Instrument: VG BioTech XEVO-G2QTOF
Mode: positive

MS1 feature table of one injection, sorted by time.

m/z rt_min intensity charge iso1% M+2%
457.201 4.99 2.9e2 - - -
130.970 4.99 3.7e2 - - -
199.990 4.99 3.2e2 - - -
141.960 5.00 4.4e2 - - -
171.992 5.00 3.1e2 - - -
127.038 5.01 3.0e2 - - -
455.154 5.02 3.0e2 - - -
154.992 5.02 2.7e2 - - -
199.987 5.02 3.9e2 - - -
209.159 5.02 3.3e2 - - -
171.994 5.03 3.6e2 - - -
133.101 5.03 5.6e2 - - -
154.989 5.03 3.6e2 - - -
128.952 5.04 3.6e2 - - -
335.062 5.04 3.1e2 - - -
421.196 5.04 2.7e2 - - -
207.065 5.04 2.6e2 - - -
511.125 5.04 2.8e2 - - -
186.222 5.04 2.8e2 - - -
158.003 5.05 4.9e2 - - -
209.154 5.05 4.2e2 1 16 -
169.976 5.05 2.7e2 - - -
154.991 5.05 3.1e2 - - -
207.160 5.05 6.0e2 - - -
199.990 5.05 3.7e2 - - -
421.188 5.06 4.2e2 - - -
440.199 5.06 2.8e2 - - -
182.985 5.06 4.2e2 - - -
495.160 5.06 2.9e2 - - -
130.965 5.06 5.9e2 - - -
141.955 5.06 2.8e2 - - -
457.214 5.07 3.7e2 - - -
159.966 5.07 2.7e2 - - -
141.960 5.08 4.1e2 - - -
207.138 5.09 3.6e2 - - -
141.957 5.09 3.0e2 - - -
112.018 5.10 5.4e2 - - -
199.988 5.10 3.5e2 - - -
225.149 5.10 5.4e2 - - -
158.003 5.11 4.3e2 - - -
573.273 5.11 5.9e2 1 45 21
512.202 5.11 2.8e2 - - -
574.268 5.11 2.7e2 1 45 -
317.049 5.13 2.7e2 - - -
113.964 5.14 3.1e2 - - -
192.052 5.14 3.9e2 - - -
573.264 5.14 5.9e2 1 26 -
154.992 5.15 3.4e2 - - -
171.151 5.15 3.4e2 - - -
182.988 5.15 3.2e2 - - -
112.018 5.15 6.1e2 - - -
141.957 5.16 3.8e2 - - -
199.989 5.16 3.6e2 - - -
154.989 5.17 3.6e2 - - -
199.987 5.17 4.3e2 - - -
325.106 5.18 5.4e2 - - -
169.977 5.18 3.8e2 - - -
113.963 5.18 3.4e2 - - -
182.984 5.18 4.3e2 1 14 -
111.521 5.19 2.7e2 - - -
156.965 5.19 3.1e2 - - -
205.121 5.20 3.0e2 - - -
335.057 5.20 2.8e2 - - -
158.001 5.21 4.0e2 - - -
191.144 5.21 4.5e2 1 16 -
158.005 5.21 3.8e2 - - -
279.094 5.22 2.7e2 - - -
154.991 5.22 3.4e2 - - -
128.950 5.22 3.8e2 - - -
141.959 5.23 4.1e2 - - -
182.985 5.23 4.0e2 - - -
199.990 5.23 3.6e2 - - -
169.975 5.23 2.8e2 - - -
191.142 5.24 3.4e2 - - -
171.995 5.24 3.7e2 - - -
141.962 5.24 3.5e2 - - -
158.004 5.24 4.2e2 - - -
159.966 5.26 2.9e2 - - -
374.064 5.27 3.0e2 - - -
160.076 5.27 4.6e2 - - -
176.974 5.27 3.0e2 - - -
159.966 5.27 3.8e2 - - -
169.978 5.27 2.9e2 - - -
543.201 5.27 4.2e2 1 51 -
171.995 5.27 3.7e2 - - -
154.989 5.27 3.1e2 - - -
543.211 5.29 5.6e2 - - -
451.079 5.29 4.6e2 - - -
323.262 5.29 3.0e2 - - -
130.009 5.29 2.9e2 - - -
112.017 5.30 3.7e2 - - -
171.150 5.30 2.7e2 - - -
141.958 5.30 3.9e2 - - -
191.144 5.30 3.5e2 - - -
503.326 5.30 3.8e2 - - -
398.170 5.31 6.2e2 1 21 -
207.066 5.31 4.0e2 - - -
252.111 5.31 3.6e2 - - -
202.128 5.31 3.5e2 - - -
575.183 5.31 2.8e2 - - -
138.126 5.31 3.1e2 - - -
451.070 5.31 2.8e2 - - -
154.990 5.32 3.9e2 - - -
169.977 5.32 3.3e2 - - -
182.986 5.32 4.4e2 - - -
182.988 5.33 3.4e2 - - -
158.003 5.34 4.0e2 - - -
184.984 5.34 3.0e2 - - -
156.968 5.35 2.9e2 - - -
159.963 5.36 2.7e2 - - -
575.176 5.38 2.8e2 - - -
184.988 5.38 2.7e2 - - -
113.965 5.38 3.0e2 - - -
128.951 5.38 3.7e2 - - -
156.971 5.38 3.0e2 - - -
154.993 5.38 3.6e2 - - -
169.979 5.38 2.8e2 - - -
323.260 5.39 2.8e2 - - -
137.987 5.39 3.1e2 - - -
199.983 5.39 2.7e2 - - -
158.002 5.40 4.1e2 - - -
182.987 5.40 5.5e2 - - -
323.256 5.40 3.0e2 - - -
503.326 5.40 2.9e2 - - -
158.005 5.41 3.9e2 - - -
169.976 5.42 3.0e2 - - -
171.994 5.42 2.9e2 - - -
154.992 5.42 3.9e2 - - -
503.318 5.42 3.4e2 - - -
182.984 5.44 4.1e2 - - -
207.101 5.44 3.6e2 - - -
335.060 5.44 3.4e2 - - -
189.090 5.44 4.7e2 - - -
133.101 5.44 2.6e2 - - -
163.112 5.45 4.5e2 - - -
229.976 5.45 3.0e2 - - -
163.109 5.45 3.4e2 - - -
159.968 5.45 2.7e2 - - -
171.992 5.45 2.9e2 - - -
189.093 5.46 5.2e2 - - -
207.101 5.46 3.6e2 - - -
171.151 5.46 3.3e2 - - -
394.040 5.46 3.0e2 - - -
182.987 5.46 4.8e2 - - -
171.996 5.46 2.8e2 - - -
209.154 5.47 4.7e2 - - -
581.176 5.47 4.1e2 - - -
421.189 5.47 6.4e2 - - -
597.125 5.47 3.6e2 - - -
154.992 5.47 4.1e2 - - -
113.966 5.47 3.3e2 - - -
507.190 5.47 3.1e2 - - -
133.101 5.47 6.1e2 - - -
560.233 5.48 5.1e2 - - -
507.182 5.48 4.1e2 - - -
154.989 5.48 4.0e2 - - -
179.110 5.48 3.7e2 - - -
159.967 5.48 2.7e2 - - -
581.166 5.49 3.8e2 - - -
184.987 5.50 2.6e2 - - -
111.522 5.51 3.3e2 - - -
110.521 5.51 2.9e2 - - -
421.184 5.51 3.3e2 - - -
543.211 5.52 5.9e2 - - -
199.988 5.53 3.6e2 - - -
159.965 5.53 3.1e2 - - -
182.987 5.53 4.9e2 - - -
169.981 5.54 3.4e2 - - -
191.149 5.54 2.6e2 - - -
169.976 5.54 3.5e2 - - -
158.002 5.54 4.0e2 - - -
141.956 5.54 3.0e2 - - -
113.964 5.55 3.5e2 - - -
199.992 5.55 3.2e2 - - -
225.151 5.57 3.0e2 - - -
182.986 5.57 5.3e2 - - -
191.145 5.57 3.0e2 - - -
559.204 5.57 5.5e2 - - -
171.994 5.58 4.4e2 - - -
158.002 5.59 3.6e2 - - -
154.990 5.59 3.8e2 - - -
169.975 5.59 2.7e2 - - -
559.206 5.59 3.9e2 1 26 -
110.522 5.61 3.2e2 - - -
171.152 5.61 2.7e2 - - -
141.959 5.62 4.9e2 - - -
159.966 5.63 3.2e2 - - -
279.093 5.63 2.7e2 - - -
199.988 5.63 4.5e2 - - -
182.985 5.63 3.7e2 - - -
158.006 5.63 2.6e2 - - -
146.064 5.64 5.7e2 - - -
130.008 5.64 3.4e2 - - -
171.992 5.66 3.9e2 - - -
191.147 5.66 3.9e2 - - -
199.990 5.67 5.0e2 - - -
169.978 5.67 4.5e2 - - -
171.997 5.67 3.3e2 - - -
111.520 5.67 3.0e2 - - -
191.142 5.67 4.3e2 - - -
179.107 5.67 4.1e2 - - -
146.065 5.67 3.1e2 - - -
182.986 5.68 5.3e2 - - -
184.985 5.68 2.9e2 - - -
154.987 5.69 3.3e2 - - -
171.149 5.70 3.1e2 - - -
184.986 5.72 3.5e2 - - -
171.992 5.73 3.6e2 - - -
113.961 5.73 2.8e2 - - -
113.964 5.73 3.0e2 - - -
182.988 5.74 3.3e2 - - -
137.988 5.74 2.9e2 - - -
169.974 5.74 2.7e2 - - -
130.967 5.75 6.3e2 - - -
154.991 5.75 3.6e2 - - -
182.982 5.75 3.1e2 - - -
158.003 5.75 4.8e2 - - -
141.958 5.75 4.6e2 - - -
176.972 5.75 3.5e2 - - -
181.125 5.77 3.4e2 - - -
111.523 5.78 3.1e2 - - -
110.524 5.78 2.9e2 - - -
171.992 5.80 3.1e2 - - -
159.967 5.80 2.9e2 - - -
113.963 5.81 3.0e2 - - -
169.979 5.82 5.4e2 - - -
182.963 5.82 2.8e2 - - -
137.988 5.83 3.0e2 - - -
184.984 5.83 4.1e2 - - -
169.978 5.83 2.8e2 1 17 -
154.990 5.84 4.2e2 - - -
159.964 5.85 3.5e2 - - -
159.969 5.85 3.4e2 - - -
137.987 5.85 3.3e2 - - -
184.989 5.86 2.8e2 - - -
111.521 5.86 2.6e2 - - -
171.993 5.87 3.2e2 - - -
171.149 5.87 2.8e2 - - -
154.988 5.87 3.4e2 - - -
199.989 5.88 4.9e2 - - -
130.008 5.88 3.8e2 - - -
169.981 5.89 3.0e2 - - -
171.991 5.89 2.8e2 - - -
113.964 5.89 3.2e2 - - -
158.005 5.90 3.8e2 - - -
113.963 5.91 3.1e2 - - -
171.149 5.92 2.8e2 - - -
199.985 5.92 3.7e2 - - -
159.965 5.92 3.2e2 - - -
128.951 5.92 4.4e2 - - -
137.989 5.93 3.4e2 - - -
199.988 5.93 3.5e2 - - -
154.989 5.93 3.5e2 - - -
137.987 5.93 3.3e2 - - -
158.004 5.94 4.5e2 - - -
112.020 5.94 3.5e2 - - -
130.008 5.94 2.9e2 - - -
169.979 5.94 2.7e2 - - -
141.959 5.95 5.8e2 - - -
279.094 5.95 3.2e2 - - -
110.519 5.96 2.9e2 - - -
128.951 5.97 4.8e2 - - -
169.977 5.97 3.6e2 - - -
184.986 5.98 4.4e2 - - -
113.961 5.98 2.6e2 - - -
154.991 5.99 2.9e2 - - -
111.524 5.99 3.1e2 - - -
154.989 6.00 3.7e2 - - -
158.002 6.00 4.0e2 - - -
110.522 6.00 2.9e2 - - -
199.989 6.00 4.4e2 - - -
171.151 6.00 2.7e2 - - -
199.986 6.01 3.8e2 - - -
113.964 6.01 3.1e2 - - -
171.993 6.02 4.2e2 - - -
158.004 6.02 3.0e2 - - -
159.963 6.02 2.8e2 - - -
154.994 6.03 3.7e2 - - -
141.956 6.03 3.7e2 - - -
128.948 6.03 3.2e2 - - -
111.522 6.03 3.7e2 - - -
141.958 6.04 4.7e2 - - -
159.969 6.04 2.9e2 - - -
169.978 6.04 3.2e2 - - -
199.985 6.05 2.8e2 - - -
154.985 6.06 2.6e2 - - -
154.991 6.06 3.9e2 - - -
158.002 6.06 3.8e2 - - -
159.966 6.06 2.9e2 - - -
169.979 6.07 2.9e2 - - -
184.985 6.07 4.4e2 - - -
154.988 6.07 3.7e2 - - -
171.990 6.07 2.8e2 - - -
199.990 6.08 3.4e2 - - -
111.521 6.09 3.4e2 - - -
128.953 6.09 2.8e2 - - -
182.986 6.10 5.3e2 - - -
156.968 6.10 3.9e2 - - -
264.234 6.11 3.0e2 - - -
219.178 6.11 2.8e2 - - -
169.977 6.11 3.7e2 1 14 -
141.957 6.12 4.5e2 - - -
158.001 6.12 3.6e2 - - -
113.965 6.12 3.4e2 - - -
169.978 6.13 4.1e2 - - -
199.987 6.17 3.7e2 - - -
182.989 6.18 4.5e2 - - -
141.956 6.19 3.9e2 - - -
159.965 6.19 3.2e2 - - -
130.010 6.19 2.8e2 - - -
110.521 6.20 2.8e2 - - -
184.986 6.20 3.8e2 - - -
171.149 6.20 3.3e2 - - -
163.039 6.20 3.9e2 1 15 -
137.988 6.21 3.0e2 - - -
176.971 6.21 2.6e2 - - -
113.963 6.22 3.3e2 - - -
159.966 6.22 2.8e2 - - -
156.967 6.23 2.9e2 - - -
171.994 6.23 4.2e2 - - -
171.152 6.24 3.0e2 - - -
199.989 6.24 5.0e2 - - -
156.966 6.25 3.1e2 - - -
128.951 6.25 5.1e2 - - -
158.003 6.26 4.1e2 - - -
199.987 6.26 3.9e2 - - -
171.151 6.26 2.9e2 - - -
159.963 6.26 2.7e2 - - -
113.963 6.27 4.0e2 - - -
200.996 6.27 2.8e2 - - -
111.522 6.28 3.3e2 - - -
137.988 6.28 2.6e2 - - -
226.180 6.29 5.3e2 - - -
159.961 6.29 3.5e2 - - -
156.967 6.29 2.6e2 - - -
158.001 6.30 3.5e2 - - -
158.004 6.30 2.8e2 - - -
128.948 6.32 3.5e2 - - -
199.988 6.32 3.3e2 - - -
159.966 6.32 2.9e2 - - -
182.986 6.33 5.5e2 - - -
137.987 6.33 3.9e2 - - -
171.150 6.33 3.0e2 - - -
169.978 6.34 3.7e2 - - -
130.007 6.34 3.4e2 - - -
184.986 6.34 4.3e2 - - -
141.959 6.34 4.7e2 - - -
159.967 6.35 3.2e2 - - -
158.003 6.35 4.0e2 - - -
154.990 6.36 5.0e2 - - -
139.990 6.36 2.8e2 - - -
171.991 6.37 2.9e2 - - -
199.987 6.38 3.8e2 - - -
128.947 6.38 2.9e2 - - -
171.151 6.39 2.9e2 - - -
169.978 6.39 3.0e2 - - -
158.001 6.40 3.3e2 - - -
184.986 6.41 3.8e2 - - -
159.963 6.42 2.6e2 - - -
111.521 6.42 2.8e2 - - -
184.984 6.43 3.9e2 - - -
169.980 6.43 3.1e2 - - -
199.990 6.43 3.8e2 - - -
158.001 6.44 3.1e2 - - -
199.987 6.44 4.1e2 - - -
137.987 6.44 3.0e2 - - -
110.519 6.44 2.7e2 - - -
159.967 6.45 3.1e2 - - -
171.150 6.46 2.8e2 - - -
159.962 6.46 2.6e2 - - -
113.963 6.47 2.9e2 - - -
199.989 6.47 3.9e2 - - -
169.976 6.47 3.6e2 - - -
156.966 6.47 3.2e2 - - -
141.959 6.47 4.9e2 - - -
141.961 6.47 3.5e2 - - -
156.968 6.48 3.5e2 - - -
171.153 6.48 3.3e2 - - -
111.519 6.49 2.9e2 - - -
199.990 6.49 4.0e2 - - -
110.521 6.49 3.0e2 - - -
159.966 6.49 3.1e2 - - -
128.954 6.49 2.9e2 - - -
159.962 6.50 3.0e2 - - -
139.989 6.50 3.2e2 - - -
158.004 6.51 4.2e2 - - -
154.990 6.51 4.2e2 - - -
110.522 6.51 3.5e2 - - -
199.986 6.52 3.3e2 - - -
184.986 6.52 3.6e2 - - -
169.975 6.53 3.1e2 - - -
158.000 6.53 3.1e2 - - -
111.521 6.53 3.4e2 - - -
158.002 6.53 5.0e2 - - -
137.986 6.53 3.1e2 - - -
184.982 6.54 3.8e2 - - -
130.007 6.54 3.6e2 - - -
182.986 6.55 5.3e2 - - -
176.973 6.56 2.7e2 - - -
159.968 6.56 2.8e2 - - -
